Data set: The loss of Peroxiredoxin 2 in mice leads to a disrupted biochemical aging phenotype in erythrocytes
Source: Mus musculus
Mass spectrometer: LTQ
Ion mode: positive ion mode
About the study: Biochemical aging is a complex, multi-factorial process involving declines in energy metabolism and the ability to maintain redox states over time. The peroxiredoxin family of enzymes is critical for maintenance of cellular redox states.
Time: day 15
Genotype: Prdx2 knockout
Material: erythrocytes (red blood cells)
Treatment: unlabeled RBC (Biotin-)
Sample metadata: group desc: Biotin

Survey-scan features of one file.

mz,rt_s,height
411.9,7,1.1e4
410.6,28,1.3e4
278.3,30,1.1e4
165.0,32,6.7e4
267.2,32,1.2e4
163.0,32,3.3e4
139.0,33,5.9e4
234.1,33,5.2e4
138.1,33,3.1e4
106.1,33,2.2e4
120.1,33,1.9e4
149.0,33,4.5e4
164.2,33,3.7e4
179.0,33,2.4e4
104.3,33,1.7e4
162.2,33,1.5e4
411.5,33,1.3e4
167.0,33,8.4e4
298.2,33,5.6e4
150.2,33,4.7e4
136.3,33,3.3e4
233.1,35,1.1e4
145.1,35,2.7e4
289.0,35,1.5e4
524.7,35,1.3e4
456.7,35,1.1e4
372.8,35,1.1e4
159.1,35,7.4e4
173.1,35,3.3e4
255.1,35,2.1e4
237.0,35,1.9e4
304.9,35,1.6e4
306.9,35,1.1e4
294.4,35,1.0e4
239.1,36,1.7e4
140.1,36,1.5e4
418.4,36,1.4e4
684.6,36,1.2e4
548.7,37,1.8e4
299.2,37,1.7e4
362.9,37,1.3e4
875.6,37,1.1e4
682.5,37,3.3e4
514.7,37,2.3e4
789.2,37,1.6e4
547.7,37,1.5e4
623.3,37,1.2e4
351.1,37,1.1e4
852.5,37,1.1e4
648.5,37,7.0e4
800.6,37,5.0e4
417.4,37,4.8e4
763.9,37,3.6e4
850.5,37,3.1e4
706.7,37,2.1e4
818.5,37,1.9e4
840.4,37,1.8e4
868.5,37,1.7e4
985.8,37,1.7e4
430.7,37,1.6e4
571.6,37,1.5e4
858.3,37,1.5e4
917.3,37,1.4e4
982.5,37,1.4e4
886.4,37,1.3e4
748.4,38,8.2e4
830.3,38,6.6e4
462.7,38,5.1e4
530.7,38,3.5e4
654.5,38,3.0e4
784.5,38,2.9e4
950.4,38,2.7e4
865.5,38,2.4e4
712.4,38,2.4e4
628.7,38,2.4e4
833.8,38,2.4e4
705.6,38,2.3e4
704.7,38,2.3e4
739.5,38,2.1e4
914.3,38,2.0e4
640.4,38,1.6e4
933.8,38,1.5e4
864.5,38,1.4e4
817.7,38,1.3e4
617.0,38,1.2e4
924.4,38,1.2e4
974.3,38,1.1e4
932.3,38,1.1e4
746.4,38,9.0e4
714.5,38,8.9e4
680.5,38,8.8e4
610.4,38,8.7e4
580.6,38,8.4e4
546.6,38,8.4e4
458.6,38,7.9e4
444.6,38,7.1e4
798.4,38,7.0e4
732.4,38,7.0e4
816.4,38,6.9e4
782.5,38,6.8e4
